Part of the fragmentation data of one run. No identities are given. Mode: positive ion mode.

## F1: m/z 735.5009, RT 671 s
peak 184.074 I=621
peak 239.092 I=688
peak 240.096 I=84
peak 257.101 I=231
peak 283.264 I=69
peak 306.139 I=110
peak 308.147 I=140
peak 550.412 I=59
peak 733.487 I=167
peak 735.503 I=999

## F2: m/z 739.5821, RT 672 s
peak 234.149 I=98
peak 280.159 I=82
peak 288.123 I=61
peak 306.134 I=263
peak 307.141 I=73
peak 308.149 I=999
peak 309.151 I=253
peak 736.478 I=106
peak 736.523 I=68
peak 737.500 I=88

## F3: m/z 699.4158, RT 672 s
peak 138.138 I=85
peak 184.073 I=504
peak 197.093 I=83
peak 355.065 I=98
peak 369.101 I=72
peak 408.306 I=98
peak 437.245 I=74
peak 697.436 I=157
peak 697.608 I=82
peak 699.416 I=999

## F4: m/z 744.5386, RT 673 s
peak 251.087 I=43
peak 253.111 I=27
peak 308.148 I=112
peak 309.151 I=75
peak 632.408 I=52
peak 633.416 I=26
peak 684.516 I=29
peak 703.468 I=47
peak 742.521 I=228
peak 744.538 I=999

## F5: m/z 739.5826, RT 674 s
peak 251.093 I=83
peak 288.123 I=157
peak 290.134 I=104
peak 306.133 I=231
peak 308.150 I=999
peak 309.151 I=190
peak 324.143 I=85
peak 326.153 I=68
peak 736.498 I=90
peak 737.474 I=150

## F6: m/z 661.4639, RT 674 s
peak 177.087 I=148
peak 193.120 I=153
peak 265.178 I=85
peak 295.194 I=160
peak 337.232 I=298
peak 477.325 I=161
peak 483.369 I=130
peak 550.362 I=97
peak 658.505 I=86
peak 661.464 I=999

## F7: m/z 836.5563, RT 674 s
peak 640.443 I=185
peak 692.543 I=271
peak 693.553 I=177
peak 752.587 I=264
peak 762.596 I=156
peak 774.553 I=219
peak 776.532 I=144
peak 832.577 I=573
peak 833.589 I=353
peak 834.561 I=999

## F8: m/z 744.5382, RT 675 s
peak 251.090 I=38
peak 306.131 I=32
peak 308.150 I=86
peak 309.151 I=36
peak 632.413 I=85
peak 684.519 I=88
peak 688.517 I=60
peak 703.471 I=63
peak 742.523 I=245
peak 744.537 I=999

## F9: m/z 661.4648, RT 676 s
peak 153.091 I=139
peak 477.314 I=197
peak 478.311 I=78
peak 489.322 I=87
peak 507.332 I=69
peak 549.335 I=164
peak 550.353 I=78
peak 603.456 I=84
peak 658.508 I=92
peak 661.465 I=999

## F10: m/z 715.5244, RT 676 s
peak 184.073 I=112
peak 368.213 I=82
peak 515.377 I=145
peak 544.359 I=83
peak 603.390 I=182
peak 647.480 I=98
peak 649.472 I=244
peak 650.471 I=103
peak 713.550 I=122
peak 715.526 I=999

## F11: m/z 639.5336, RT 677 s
peak 151.040 I=182
peak 183.064 I=105
peak 193.050 I=766
peak 211.060 I=999
peak 213.082 I=132
peak 222.117 I=94
peak 250.114 I=91
peak 268.121 I=376
peak 283.258 I=105
peak 352.241 I=134

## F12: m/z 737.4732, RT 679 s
peak 173.132 I=16
peak 174.134 I=16
peak 244.133 I=16
peak 262.143 I=20
peak 290.138 I=30
peak 306.132 I=30
peak 308.149 I=254
peak 309.151 I=34
peak 326.162 I=19
peak 737.473 I=999

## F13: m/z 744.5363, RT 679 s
peak 253.107 I=22
peak 290.137 I=20
peak 308.149 I=89
peak 309.151 I=45
peak 572.388 I=22
peak 632.414 I=29
peak 684.514 I=90
peak 685.514 I=37
peak 742.520 I=113
peak 744.536 I=999

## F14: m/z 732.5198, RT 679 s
peak 173.132 I=999
peak 174.136 I=180
peak 184.074 I=588
peak 250.141 I=102
peak 255.210 I=678
peak 256.213 I=125
peak 293.173 I=183
peak 327.230 I=808
peak 328.235 I=238
peak 730.520 I=850

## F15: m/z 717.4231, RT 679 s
peak 173.134 I=49
peak 327.230 I=54
peak 328.248 I=51
peak 364.179 I=61
peak 497.277 I=999
peak 498.279 I=220
peak 499.286 I=60
peak 715.539 I=49
peak 717.424 I=269

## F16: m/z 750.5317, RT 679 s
peak 323.226 I=98
peak 361.273 I=168
peak 666.527 I=116
peak 688.516 I=181
peak 689.507 I=145
peak 746.538 I=222
peak 747.503 I=365
peak 747.547 I=305
peak 748.526 I=999
peak 750.539 I=277

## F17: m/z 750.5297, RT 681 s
peak 253.109 I=207
peak 361.267 I=116
peak 615.486 I=119
peak 689.498 I=188
peak 709.375 I=125
peak 710.383 I=220
peak 746.540 I=204
peak 747.504 I=548
peak 748.529 I=999
peak 750.525 I=447

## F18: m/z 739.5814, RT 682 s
peak 244.134 I=59
peak 262.142 I=158
peak 272.130 I=46
peak 290.137 I=95
peak 306.137 I=83
peak 308.149 I=999
peak 309.154 I=197
peak 326.160 I=116
peak 438.285 I=45
peak 737.476 I=268

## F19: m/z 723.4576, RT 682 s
peak 241.195 I=86
peak 244.136 I=79
peak 294.136 I=84
peak 308.148 I=178
peak 340.210 I=89
peak 361.273 I=261
peak 364.264 I=103
peak 452.334 I=145
peak 512.353 I=90
peak 723.458 I=999

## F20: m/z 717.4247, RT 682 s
peak 173.134 I=149
peak 184.077 I=159
peak 241.195 I=999
peak 242.198 I=168
peak 255.221 I=125
peak 313.215 I=146
peak 327.225 I=122
peak 355.181 I=95
peak 497.278 I=512
peak 498.280 I=155

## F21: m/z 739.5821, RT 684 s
peak 244.135 I=108
peak 251.093 I=391
peak 262.145 I=156
peak 280.156 I=117
peak 290.138 I=118
peak 306.135 I=150
peak 308.150 I=999
peak 309.154 I=251
peak 326.160 I=165
peak 575.427 I=148

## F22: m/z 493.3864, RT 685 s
peak 209.061 I=63
peak 223.132 I=65
peak 269.138 I=310
peak 269.205 I=52
peak 315.815 I=48
peak 381.260 I=999
peak 382.263 I=302
peak 383.262 I=60
peak 491.444 I=49
peak 493.386 I=842

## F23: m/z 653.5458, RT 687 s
peak 220.096 I=169
peak 236.130 I=154
peak 262.107 I=709
peak 263.113 I=218
peak 264.123 I=999
peak 265.126 I=153
peak 280.118 I=397
peak 282.133 I=196
peak 432.237 I=181
peak 544.363 I=309

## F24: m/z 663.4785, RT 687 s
peak 225.073 I=196
peak 297.202 I=144
peak 311.293 I=126
peak 548.394 I=132
peak 549.340 I=244
peak 550.334 I=192
peak 659.498 I=183
peak 660.509 I=619
peak 661.463 I=999
peak 663.477 I=680

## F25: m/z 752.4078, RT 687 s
peak 252.096 I=60
peak 689.502 I=64
peak 709.377 I=999
peak 710.384 I=715
peak 711.384 I=665
peak 712.383 I=266
peak 713.382 I=89
peak 748.528 I=162
peak 749.535 I=192
peak 750.532 I=88

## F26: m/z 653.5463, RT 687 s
peak 192.138 I=165
peak 220.096 I=113
peak 262.109 I=533
peak 263.112 I=139
peak 264.123 I=999
peak 265.127 I=147
peak 280.117 I=298
peak 282.134 I=326
peak 432.234 I=90
peak 544.358 I=274

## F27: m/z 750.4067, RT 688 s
peak 709.381 I=999
peak 710.384 I=409
peak 711.378 I=612
peak 712.382 I=166
peak 746.542 I=71
peak 747.506 I=60
peak 748.530 I=275

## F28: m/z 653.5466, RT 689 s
peak 192.138 I=156
peak 220.098 I=162
peak 262.106 I=384
peak 263.109 I=62
peak 264.123 I=999
peak 265.127 I=127
peak 280.117 I=206
peak 282.132 I=299
peak 432.237 I=77
peak 544.362 I=185

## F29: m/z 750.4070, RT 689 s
peak 709.381 I=999
peak 710.384 I=468
peak 711.380 I=604
peak 712.384 I=124
peak 748.535 I=181

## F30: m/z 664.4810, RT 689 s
peak 209.081 I=151
peak 227.091 I=399
peak 491.333 I=178
peak 551.353 I=337
peak 603.462 I=433
peak 604.465 I=379
peak 661.469 I=999
peak 661.508 I=549
peak 662.471 I=461
peak 664.480 I=778

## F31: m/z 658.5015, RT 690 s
peak 225.075 I=21
peak 227.092 I=35
peak 432.236 I=23
peak 434.252 I=47
peak 544.362 I=53
peak 546.376 I=242
peak 547.377 I=69
peak 548.383 I=26
peak 656.484 I=139
peak 658.501 I=999

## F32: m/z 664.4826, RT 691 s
peak 225.080 I=264
peak 227.092 I=343
peak 297.207 I=446
peak 311.291 I=439
peak 491.330 I=198
peak 552.343 I=200
peak 603.466 I=394
peak 660.522 I=294
peak 661.470 I=999
peak 662.477 I=598

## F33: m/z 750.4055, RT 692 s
peak 709.379 I=999
peak 710.381 I=472
peak 711.379 I=482
peak 712.381 I=145
peak 748.530 I=45

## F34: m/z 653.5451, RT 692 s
peak 163.111 I=45
peak 190.121 I=72
peak 192.138 I=183
peak 236.129 I=98
peak 262.107 I=41
peak 264.123 I=999
peak 265.124 I=145
peak 282.133 I=284

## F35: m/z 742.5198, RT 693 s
peak 306.132 I=49
peak 308.148 I=94
peak 487.297 I=43
peak 575.422 I=47
peak 682.507 I=45
peak 739.490 I=999
peak 739.560 I=121
peak 740.495 I=729
peak 740.578 I=73
peak 742.521 I=319

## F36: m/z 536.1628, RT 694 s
peak 149.045 I=300
peak 167.058 I=475
peak 239.099 I=252
peak 281.048 I=327
peak 282.274 I=153
peak 299.064 I=999
peak 300.061 I=428
peak 301.055 I=164
peak 341.007 I=156
peak 415.047 I=289

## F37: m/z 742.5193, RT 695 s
peak 295.124 I=69
peak 308.150 I=195
peak 391.283 I=73
peak 575.424 I=295
peak 576.433 I=248
peak 684.514 I=88
peak 739.488 I=999
peak 739.548 I=263
peak 740.490 I=939
peak 742.520 I=500

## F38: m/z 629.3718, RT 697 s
peak 299.067 I=23
peak 344.918 I=18
peak 355.086 I=22
peak 441.219 I=26
peak 496.280 I=30
peak 497.286 I=23
peak 529.447 I=18
peak 585.530 I=21
peak 627.550 I=19
peak 629.370 I=999

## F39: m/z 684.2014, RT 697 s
peak 167.056 I=350
peak 225.040 I=259
peak 239.093 I=600
peak 299.062 I=386
peak 355.067 I=470
peak 356.073 I=239
peak 359.027 I=999
peak 360.039 I=203
peak 361.026 I=228
peak 429.087 I=454

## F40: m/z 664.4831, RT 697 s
peak 225.077 I=219
peak 311.293 I=337
peak 392.270 I=199
peak 495.277 I=274
peak 551.356 I=370
peak 552.368 I=207
peak 603.455 I=231
peak 661.463 I=469
peak 662.493 I=783
peak 664.480 I=999

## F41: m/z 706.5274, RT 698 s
peak 177.086 I=71
peak 184.074 I=999
peak 185.077 I=63
peak 336.213 I=66
peak 548.389 I=81
peak 550.409 I=190
peak 594.403 I=93
peak 595.405 I=71
peak 703.518 I=79
peak 706.528 I=640

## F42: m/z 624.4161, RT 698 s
peak 293.233 I=101
peak 383.151 I=110
peak 439.196 I=178
peak 495.266 I=999
peak 496.265 I=276
peak 540.012 I=136
peak 551.324 I=331
peak 552.333 I=187
peak 607.390 I=149
peak 622.015 I=320

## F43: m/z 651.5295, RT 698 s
peak 100.116 I=87
peak 190.121 I=106
peak 192.136 I=299
peak 234.110 I=129
peak 236.132 I=136
peak 262.106 I=999
peak 263.113 I=86
peak 264.123 I=410
peak 280.118 I=161
peak 649.468 I=93

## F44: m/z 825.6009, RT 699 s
peak 184.070 I=98
peak 317.217 I=245
peak 345.210 I=124
peak 388.250 I=257
peak 389.204 I=205
peak 389.252 I=97
peak 407.218 I=118
peak 552.412 I=97
peak 762.610 I=119
peak 825.601 I=999

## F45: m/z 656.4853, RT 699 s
peak 192.140 I=78
peak 264.121 I=169
peak 269.098 I=60
peak 432.232 I=76
peak 434.253 I=67
peak 544.357 I=212
peak 545.368 I=122
peak 546.371 I=210
peak 547.376 I=60
peak 656.484 I=999

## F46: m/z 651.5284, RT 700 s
peak 192.145 I=85
peak 216.102 I=71
peak 234.107 I=126
peak 262.106 I=999
peak 263.111 I=124
peak 264.122 I=301
peak 280.116 I=396
peak 282.131 I=211
peak 648.457 I=77
peak 649.440 I=92

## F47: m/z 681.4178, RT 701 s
peak 167.055 I=174
peak 225.042 I=242
peak 239.092 I=367
peak 285.007 I=195
peak 299.059 I=237
peak 341.019 I=227
peak 355.068 I=640
peak 359.027 I=999
peak 429.089 I=721
peak 681.425 I=279

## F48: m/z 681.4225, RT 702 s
peak 167.056 I=291
peak 225.046 I=451
peak 239.095 I=547
peak 299.064 I=271
peak 341.020 I=401
peak 355.074 I=498
peak 359.028 I=999
peak 360.034 I=231
peak 429.088 I=539
peak 681.413 I=267

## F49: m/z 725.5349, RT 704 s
peak 235.128 I=162
peak 361.273 I=621
peak 362.289 I=201
peak 364.261 I=154
peak 584.506 I=152
peak 666.484 I=202
peak 666.527 I=310
peak 709.381 I=999
peak 711.375 I=295
peak 712.374 I=142

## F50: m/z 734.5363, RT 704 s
peak 173.137 I=102
peak 177.088 I=617
peak 184.073 I=999
peak 265.172 I=99
peak 298.831 I=115
peak 327.231 I=186
peak 329.245 I=190
peak 337.235 I=361
peak 338.233 I=130
peak 409.292 I=101

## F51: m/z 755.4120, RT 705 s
peak 184.074 I=64
peak 710.383 I=228
peak 711.379 I=999
peak 712.383 I=613
peak 713.385 I=163

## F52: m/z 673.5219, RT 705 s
peak 177.089 I=999
peak 178.094 I=120
peak 193.118 I=399
peak 265.177 I=324
peak 337.231 I=887
peak 337.276 I=129
peak 338.235 I=190
peak 409.293 I=90
peak 425.333 I=165
peak 497.383 I=254

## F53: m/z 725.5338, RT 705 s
peak 173.151 I=128
peak 361.274 I=999
peak 362.277 I=171
peak 364.259 I=254
peak 365.276 I=141
peak 415.205 I=100
peak 563.227 I=91
peak 710.380 I=149
peak 723.600 I=98
peak 725.535 I=137

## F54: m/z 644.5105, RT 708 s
peak 147.115 I=203
peak 171.012 I=259
peak 177.089 I=999
peak 193.120 I=828
peak 215.090 I=146
peak 337.236 I=964
peak 347.180 I=188
peak 441.290 I=288
peak 497.378 I=624
peak 591.454 I=146

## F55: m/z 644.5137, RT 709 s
peak 147.118 I=111
peak 177.086 I=999
peak 193.121 I=499
peak 291.119 I=107
peak 337.233 I=865
peak 347.181 I=110
peak 409.295 I=92
peak 441.291 I=141
peak 497.382 I=377
peak 591.409 I=126

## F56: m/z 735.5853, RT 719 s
peak 184.074 I=999
peak 185.078 I=121
peak 303.131 I=143
peak 391.257 I=843
peak 391.310 I=118
peak 392.264 I=500
peak 409.272 I=244
peak 521.386 I=606
peak 652.519 I=135
peak 735.584 I=477

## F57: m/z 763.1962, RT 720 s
peak 184.074 I=281
peak 223.063 I=420
peak 299.061 I=460
peak 300.061 I=256
peak 355.069 I=999
peak 356.066 I=326
peak 357.066 I=307
peak 371.099 I=407
peak 373.091 I=191
peak 429.091 I=171

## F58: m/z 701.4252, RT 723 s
peak 184.075 I=551
peak 193.082 I=45
peak 265.194 I=49
peak 355.078 I=53
peak 625.391 I=70
peak 645.365 I=999
peak 646.368 I=447
peak 647.369 I=62
peak 699.463 I=135
peak 699.550 I=46

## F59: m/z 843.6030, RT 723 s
peak 117.091 I=70
peak 164.124 I=97
peak 184.076 I=75
peak 295.212 I=73
peak 424.211 I=62
peak 510.954 I=66
peak 611.458 I=65
peak 671.469 I=65
peak 799.499 I=63
peak 843.605 I=999

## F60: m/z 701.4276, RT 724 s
peak 184.073 I=276
peak 355.068 I=83
peak 645.363 I=999
peak 646.368 I=380
peak 647.361 I=64
peak 647.396 I=43
peak 699.460 I=66

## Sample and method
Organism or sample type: Homo sapiens
Instrument: maXis
Extract: ethyl acetate and methanol
Method: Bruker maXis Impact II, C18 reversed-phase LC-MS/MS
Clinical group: cystic fibrosis
Material: sputum
Study: Longitudinal CF Sputum Samples
